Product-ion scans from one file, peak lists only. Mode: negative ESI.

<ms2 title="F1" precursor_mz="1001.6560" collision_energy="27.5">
<mz_array>453.337 487.343 441.337 96.960 407.332 451.321 454.340 469.332 391.302 405.316 97.066 513.320 423.331 486.333 485.329 467.317 277.218 439.321 442.340 488.346 409.310 79.957</mz_array>
<intensity_array>1000 186 175 166 73 73 73 50 34 31 24 18 16 16 15 14 13 13 13 13 12 11</intensity_array>
</ms2>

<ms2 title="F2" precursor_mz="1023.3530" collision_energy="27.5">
<mz_array>441.122 361.165 79.957 165.056 121.029 442.126 346.142 122.037 179.071 80.965 147.045 109.030 362.168 137.024 315.123</mz_array>
<intensity_array>1000 309 290 121 61 56 55 49 41 30 29 22 16 11 11</intensity_array>
</ms2>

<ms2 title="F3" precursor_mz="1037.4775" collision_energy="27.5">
<mz_array>1037.478 80.965 225.007 79.957 164.986 94.981 899.446 134.976 148.991 152.986 78.986 125.024 206.997 106.981 537.274 827.427 283.050 101.024 122.976 87.009 97.030 679.367</mz_array>
<intensity_array>1000 557 248 199 150 126 100 58 52 51 42 30 30 25 24 24 22 20 18 17 16 15</intensity_array>
</ms2>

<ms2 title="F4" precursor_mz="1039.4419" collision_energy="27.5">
<mz_array>96.960 79.957 1039.441</mz_array>
<intensity_array>1000 75 13</intensity_array>
</ms2>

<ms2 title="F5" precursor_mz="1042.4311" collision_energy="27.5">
<mz_array>142.066 368.080 222.023 79.957 238.018 158.061 266.012 143.070 369.083 186.056 223.026</mz_array>
<intensity_array>1000 562 437 63 52 42 30 25 24 17 12</intensity_array>
</ms2>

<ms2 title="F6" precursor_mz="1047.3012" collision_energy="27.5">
<mz_array>305.106 96.960 79.957 306.109</mz_array>
<intensity_array>1000 759 35 34</intensity_array>
</ms2>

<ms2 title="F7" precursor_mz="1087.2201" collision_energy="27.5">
<mz_array>477.067 299.991 315.014 609.146 298.983 314.007 270.989 300.027 271.025 478.070 301.035 300.996 255.030 316.018 610.148 151.004 242.993 243.030 312.999</mz_array>
<intensity_array>1000 719 705 204 163 132 124 121 61 55 49 34 30 30 19 13 11 11 11</intensity_array>
</ms2>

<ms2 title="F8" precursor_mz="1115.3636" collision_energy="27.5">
<mz_array>343.045 328.022 312.999 423.002 297.975 285.004 344.049 269.980 329.026 424.005 314.002 298.979</mz_array>
<intensity_array>1000 826 708 637 331 102 71 60 52 43 41 19</intensity_array>
</ms2>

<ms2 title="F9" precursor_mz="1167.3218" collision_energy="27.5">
<mz_array>441.122 361.165 165.056 442.125 346.142 121.029 122.037 179.071 147.045 80.965 109.029 362.169 315.124 137.024 135.045</mz_array>
<intensity_array>1000 336 132 77 59 54 49 45 35 28 23 21 17 13 10</intensity_array>
</ms2>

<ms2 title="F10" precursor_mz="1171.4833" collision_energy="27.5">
<mz_array>96.960 1171.483</mz_array>
<intensity_array>1000 55</intensity_array>
</ms2>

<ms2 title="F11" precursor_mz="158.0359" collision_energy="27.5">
<mz_array>158.036 97.066 116.928 71.014 73.030 129.019 111.009 115.030 115.076</mz_array>
<intensity_array>1000 14 8 6 6 6 5 5 5</intensity_array>
</ms2>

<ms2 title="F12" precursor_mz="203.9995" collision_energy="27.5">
<mz_array>61.988 59.014 60.017 61.018 204.000</mz_array>
<intensity_array>1000 139 61 18 12</intensity_array>
</ms2>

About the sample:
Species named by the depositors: Camellia sinensis
Acquired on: Q Exactive
Dataset: Reference metabolome of Camellia sinensis, several tissues, redundant spectra removed
